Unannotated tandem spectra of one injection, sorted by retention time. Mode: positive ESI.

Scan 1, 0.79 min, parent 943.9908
311.863  0.198 / 328.146  0.198 / 340.155  0.225 / 452.922  0.273 /
477.828  0.225 / 535.901  0.246 / 545.794  0.144 / 594.969  0.273 /
599.989  0.262 / 651.055  0.230 / 675.919  0.235 / 707.999  0.182 /
734.931  0.251 / 752.452  0.208 / 765.998  0.155 / 803.473  0.155 /
838.646  0.155 / 878.415  0.203 / 886.961  0.208 / 890.214  0.348 /
922.978  0.214 / 943.978  1.000

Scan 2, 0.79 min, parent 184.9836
97.969  1.000 / 114.955  0.223 / 116.970  0.428 / 118.965  0.348 /
125.987  0.786 / 141.064  0.473 / 143.966  0.411 / 143.997  0.277 /
144.965  0.616 / 145.960  0.277 / 148.973  0.562 / 151.113  0.447 /
154.057  0.455 / 160.970  0.973 / 161.968  0.303

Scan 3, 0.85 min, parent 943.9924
114.098  0.444 / 273.955  0.282 / 275.104  0.303 / 328.149  0.246 /
481.223  0.211 / 503.060  0.232 / 530.745  0.260 / 543.053  0.289 /
588.600  0.324 / 591.005  0.451 / 756.099  0.507 / 762.705  0.260 /
773.897  0.303 / 798.629  0.373 / 802.966  0.099 / 811.093  0.338 /
831.557  0.394 / 837.558  0.134 / 857.862  0.225 / 868.398  0.275 /
893.337  0.106 / 943.990  1.000

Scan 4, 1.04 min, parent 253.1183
108.075  0.381 / 125.056  0.389 / 139.033  0.487 / 159.077  0.434 /
166.089  1.000 / 174.944  0.053 / 207.123  0.398 / 232.034  0.345 /
236.954  0.159

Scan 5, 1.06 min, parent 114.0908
97.963  0.460 / 114.093  1.000

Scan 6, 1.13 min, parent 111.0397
87.002  0.284 / 87.016  0.392 / 88.023  1.000 / 91.023  0.419 /
93.040  0.351 / 96.009  0.487 / 99.011  0.878

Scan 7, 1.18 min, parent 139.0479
84.957  0.702 / 97.023  0.226 / 97.963  0.464 / 98.955  0.869 /
102.970  0.631 / 116.963  1.000 / 120.978  0.821 / 121.039  0.857 /
121.077  0.726

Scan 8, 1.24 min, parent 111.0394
78.088  0.072 / 83.046  0.566 / 87.005  0.711 / 88.022  1.000 /
92.038  0.374 / 96.009  0.904 / 97.026  0.554 / 99.015  0.904 /
105.895  0.349 / 106.030  0.253

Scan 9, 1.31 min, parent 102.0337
79.020  0.658 / 88.022  1.000 / 88.069  0.267 / 88.092  0.100 /
97.038  0.192

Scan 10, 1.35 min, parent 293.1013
107.069  0.512 / 115.075  0.529 / 132.060  0.521 / 134.074  0.430 /
160.060  1.000 / 161.071  0.504 / 166.085  0.298 / 197.024  0.455 /
202.871  0.380 / 223.104  0.331 / 238.928  0.545 / 247.106  0.314 /
253.102  0.380 / 255.762  0.463 / 265.781  0.050 / 274.906  0.223 /
276.031  0.322 / 276.137  0.372 / 277.109  0.405 / 293.097  0.636

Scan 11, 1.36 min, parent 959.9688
284.152  0.376 / 315.094  0.350 / 452.854  0.393 / 457.005  0.453 /
508.049  0.470 / 554.069  0.350 / 587.892  0.342 / 596.104  0.436 /
638.988  0.470 / 656.218  0.333 / 712.974  0.479 / 726.049  0.359 /
770.014  0.479 / 800.439  0.487 / 814.465  0.359 / 843.153  0.487 /
852.229  0.367 / 863.081  0.342 / 904.022  0.367 / 908.067  0.325 /
959.961  1.000 / 959.972  0.504

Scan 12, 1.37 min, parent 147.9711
105.034  0.855 / 116.970  0.565 / 124.033  1.000 / 129.958  0.936 /
136.976  0.791

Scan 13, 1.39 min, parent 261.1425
107.083  0.355 / 111.077  0.296 / 132.101  0.326 / 170.113  0.504 /
171.902  0.289 / 198.108  0.341 / 207.132  0.289 / 209.145  0.304 /
220.056  0.311 / 225.176  0.237 / 227.164  0.274 / 244.119  0.385 /
245.117  0.437 / 261.141  1.000

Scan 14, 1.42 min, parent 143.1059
83.017  0.169 / 97.097  0.319 / 101.030  0.369 / 107.089  0.475 /
120.038  0.081 / 125.094  0.575 / 125.984  0.250 / 126.959  0.325 /
143.109  1.000

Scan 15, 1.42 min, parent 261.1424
87.100  0.421 / 114.090  0.395 / 131.992  0.675 / 132.099  1.000 /
133.026  0.333 / 133.102  0.395 / 139.108  0.307 / 171.124  0.211 /
188.071  0.254 / 198.111  0.947 / 200.981  0.447 / 202.976  0.412 /
210.960  0.324 / 219.078  0.597 / 224.127  0.500 / 245.098  0.324 /
245.251  0.324 / 246.098  0.342 / 251.075  0.316 / 261.141  0.798

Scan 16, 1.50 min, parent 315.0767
149.060  1.000 / 149.079  0.174 / 169.060  0.322 / 177.110  0.409 /
205.137  0.443 / 280.152  0.244 / 291.020  0.383 / 293.034  0.374 /
300.155  0.461 / 307.878  0.287

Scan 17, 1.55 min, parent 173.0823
111.029  0.335 / 114.090  1.000 / 139.076  0.271 / 156.105  0.418

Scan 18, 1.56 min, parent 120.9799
84.959  1.000 / 97.030  0.486 / 102.012  0.438 / 102.968  0.611 /
111.040  0.333 / 120.977  0.347

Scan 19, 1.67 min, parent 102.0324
79.016  0.438 / 88.022  1.000 / 97.025  0.294 / 102.032  0.353

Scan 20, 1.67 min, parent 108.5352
97.534  0.325 / 98.511  1.000 / 106.520  0.775

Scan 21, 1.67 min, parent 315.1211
122.026  0.339 / 139.080  0.455 / 149.054  1.000 / 153.092  0.295 /
183.093  0.295 / 195.129  0.295 / 221.152  0.259 / 231.054  0.464 /
239.128  0.428 / 249.993  0.438 / 255.225  0.322 / 263.059  0.259 /
268.061  0.286 / 275.025  0.571 / 288.100  0.428 / 291.013  0.322

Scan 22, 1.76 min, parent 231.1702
86.097  0.234 / 125.096  0.111 / 131.974  0.142 / 133.095  0.169 /
169.966  0.326 / 170.116  0.161 / 184.136  0.073 / 188.810  0.119 /
190.950  0.157 / 203.957  0.188 / 213.094  0.119 / 213.117  0.180 /
214.076  0.172 / 215.048  0.199 / 215.133  0.195 / 215.162  0.172 /
231.170  1.000

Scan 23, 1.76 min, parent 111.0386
87.002  1.000 / 88.024  0.731 / 96.011  0.304 / 97.030  0.287 /
98.894  0.111 / 99.010  0.310 / 100.032  0.462 / 109.017  0.351

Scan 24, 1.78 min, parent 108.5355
97.512  0.450 / 98.511  1.000 / 106.528  0.497

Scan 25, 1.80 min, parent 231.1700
83.017  0.386 / 114.056  0.405 / 116.064  0.399 / 132.101  0.366 /
141.816  0.039 / 155.103  0.353 / 186.072  0.294 / 188.120  0.327 /
214.102  0.386 / 215.104  0.386 / 216.084  0.118 / 228.860  0.340 /
231.170  1.000

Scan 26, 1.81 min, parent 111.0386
87.003  1.000 / 87.087  0.223 / 87.911  0.065 / 88.971  0.141 /
91.074  0.250 / 94.972  0.033 / 99.014  0.293

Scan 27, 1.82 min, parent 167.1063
109.067  0.520 / 117.982  0.059 / 125.069  0.520 / 151.098  1.000

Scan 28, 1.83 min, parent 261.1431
121.045  0.500 / 126.094  0.413 / 132.104  0.567 / 137.071  0.683 /
139.073  0.423 / 144.073  0.433 / 144.109  0.394 / 145.106  0.510 /
147.117  0.644 / 149.989  0.423 / 171.100  0.433 / 198.111  1.000 /
201.094  0.635 / 204.099  0.481 / 210.124  0.356 / 232.765  0.346 /
233.074  0.577 / 234.062  0.721 / 243.014  0.538 / 243.039  0.471 /
243.135  0.327 / 243.230  0.606

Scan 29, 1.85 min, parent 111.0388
82.963  0.188 / 87.003  0.455 / 88.022  0.562 / 96.012  0.607 /
97.025  0.170 / 99.014  1.000 / 111.038  0.625

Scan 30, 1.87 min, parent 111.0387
87.004  0.524 / 88.024  1.000 / 97.029  0.643 / 99.014  0.992 /
102.036  0.540 / 108.019  0.627

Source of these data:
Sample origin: Homo sapiens
Mass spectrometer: maXis
Method: C18 positive ESI, maXis Q-TOF
Material: skin swab, Face
Clinical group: healthy
Treatment: personal products resumed
Time: week 9
Title: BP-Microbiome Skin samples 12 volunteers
